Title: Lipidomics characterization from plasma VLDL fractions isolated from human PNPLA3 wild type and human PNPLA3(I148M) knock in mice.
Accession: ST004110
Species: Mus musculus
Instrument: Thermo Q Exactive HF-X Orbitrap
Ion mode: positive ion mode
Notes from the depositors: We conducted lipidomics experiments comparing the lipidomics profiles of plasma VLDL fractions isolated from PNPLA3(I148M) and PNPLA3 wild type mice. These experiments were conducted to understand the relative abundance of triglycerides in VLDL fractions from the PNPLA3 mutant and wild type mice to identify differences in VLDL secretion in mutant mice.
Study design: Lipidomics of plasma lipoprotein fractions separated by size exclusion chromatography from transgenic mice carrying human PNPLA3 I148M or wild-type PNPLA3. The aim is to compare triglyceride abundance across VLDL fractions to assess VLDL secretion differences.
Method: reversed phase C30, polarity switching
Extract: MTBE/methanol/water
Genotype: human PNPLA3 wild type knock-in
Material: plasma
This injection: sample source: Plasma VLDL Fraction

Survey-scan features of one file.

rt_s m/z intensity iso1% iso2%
737 738.6475 2.2e8 44 11
737 253.0906 5.9e6 8 6
737 202.1299 9.0e5 - -
737 770.6900 9.0e5 - -
737 683.6092 6.9e5 57 -
738 737.6414 9.4e6 - -
738 743.6774 7.8e5 - -
739 738.5848 8.3e5 - -
740 746.6591 8.1e5 33 -
740 268.1097 7.0e5 - -
741 773.6883 5.5e6 48 13
741 369.3514 5.0e6 32 -
741 764.5439 3.3e6 38 12
741 729.6621 3.2e6 49 -
741 569.5412 2.4e6 - -
741 745.6941 1.1e6 53 -
742 759.5879 4.8e7 44 11
742 570.5475 3.8e7 37 8
742 742.5612 1.0e7 40 11
742 830.6252 1.9e6 48 18
742 739.5897 7.1e5 - -
742 758.5819 3.3e6 - -
742 789.6830 1.7e6 58 -
742 859.7617 7.4e5 69 -
743 759.6708 6.8e5 - -
744 745.6566 1.9e6 - -
745 723.6027 8.4e6 52 12
745 739.5992 1.0e6 44 -
745 732.5535 8.2e5 53 13
749 764.5201 7.4e5 55 -
749 223.1554 6.6e5 - -
750 573.9006 2.1e6 - -
755 782.5704 4.0e7 49 13
755 271.1515 1.5e6 - -
755 327.2504 1.3e6 - -
755 804.5522 8.1e5 49 -
762 808.5857 4.7e6 46 15
768 758.5702 7.2e7 46 13
768 703.6297 3.1e6 46 11
768 780.5518 1.8e6 43 -
775 522.5976 8.0e6 39 8
775 784.5855 5.5e6 50 16
775 751.5183 4.0e6 54 -
775 685.4361 3.4e6 - -
775 747.5234 9.8e5 - -
775 726.4630 9.7e5 50 17
775 748.5222 8.9e5 43 20
776 663.4542 9.3e6 45 -
776 680.4808 7.4e6 - -
776 225.1710 4.0e6 - -
776 723.5126 1.5e6 49 -
776 217.1047 1.2e6 - -
777 686.4395 1.5e6 27 -
777 682.4871 8.5e5 - -
781 681.4844 3.2e6 - -
781 201.1347 1.7e6 - -
781 665.4608 1.1e6 - -
783 211.1554 1.5e6 - -
785 707.4917 8.7e5 - -
789 1140.9064 1.0e6 - -
789 224.9307 6.3e5 - -
790 753.6139 5.2e8 46 12
790 775.5952 2.1e7 47 13
790 776.0978 1.4e6 - -
791 752.6082 3.3e7 - -
791 764.6027 3.0e6 80 -
791 774.5903 1.5e6 - -
791 791.5692 1.0e6 - -
791 773.0889 9.9e5 76 -
791 1151.8991 7.8e5 126 -
792 751.6001 1.4e6 - -
792 1141.4081 1.2e6 - -
792 797.6500 8.3e5 50 -
792 1141.9103 7.7e5 - -
792 843.5839 9.1e5 - -
792 904.5911 8.4e5 47 -
793 789.6833 1.4e6 - -
793 772.5851 1.1e6 - -
794 784.5855 4.4e6 47 15
796 790.6869 6.5e5 - -
798 707.6067 4.6e6 50 16
798 745.6575 1.0e6 56 -
798 729.6601 7.7e5 32 -
799 723.6020 7.9e6 50 15
804 687.6360 1.4e6 37 -
805 682.5413 6.6e5 39 -
810 711.5673 8.5e6 44 11
818 261.1097 1.1e6 - -
820 684.2038 1.8e6 63 42
823 772.5858 7.6e5 45 20
828 713.6561 1.5e6 50 -
828 735.6379 1.2e6 46 14
838 834.6016 7.1e6 54 16
841 734.5701 2.3e6 44 11
849 760.5858 2.1e7 46 12
857 634.5410 7.5e5 43 -
863 810.6013 2.2e7 50 14
868 1021.8315 7.5e5 76 25
869 1005.8574 1.5e7 67 23
869 1042.9260 7.6e5 99 -
